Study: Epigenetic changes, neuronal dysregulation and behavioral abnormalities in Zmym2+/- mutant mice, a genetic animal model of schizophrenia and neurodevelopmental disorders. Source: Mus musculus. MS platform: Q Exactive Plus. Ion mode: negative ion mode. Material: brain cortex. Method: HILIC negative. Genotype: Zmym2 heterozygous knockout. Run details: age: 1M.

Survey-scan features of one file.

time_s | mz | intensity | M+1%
232 | 164.836 | 1.4e5 | -
232 | 593.342 | 1.3e5 | -
232 | 126.020 | 1.0e6 | -
232 | 131.046 | 1.3e6 | -
232 | 129.019 | 1.3e6 | -
232 | 165.838 | 2.2e5 | -
233 | 210.932 | 9.2e5 | -
233 | 525.349 | 8.5e5 | -
233 | 225.026 | 6.6e5 | -
233 | 582.282 | 5.7e5 | 33
233 | 526.286 | 5.4e5 | 29
233 | 464.303 | 3.3e5 | 48
233 | 504.304 | 2.3e5 | -
233 | 503.279 | 1.8e5 | -
233 | 317.059 | 1.7e5 | -
233 | 272.089 | 1.5e5 | -
233 | 211.932 | 1.4e5 | -
233 | 339.035 | 1.4e5 | -
233 | 94.925 | 1.3e6 | -
233 | 134.895 | 7.4e5 | -
233 | 174.017 | 4.4e5 | -
233 | 293.176 | 3.6e5 | -
233 | 145.014 | 3.5e5 | -
233 | 531.323 | 3.0e5 | -
233 | 227.023 | 2.5e5 | -
233 | 136.892 | 2.3e5 | -
233 | 260.060 | 2.0e5 | -
233 | 218.415 | 2.0e5 | -
233 | 546.304 | 1.8e5 | -
233 | 100.040 | 1.4e5 | -
233 | 419.013 | 1.3e5 | -
233 | 128.999 | 8.5e5 | -
233 | 223.029 | 6.5e5 | -
233 | 152.884 | 2.4e5 | -
233 | 93.022 | 2.1e5 | -
233 | 361.174 | 1.6e5 | -
233 | 212.024 | 1.5e5 | -
233 | 296.081 | 1.5e5 | -
233 | 129.019 | 1.4e6 | -
233 | 219.101 | 2.0e5 | -
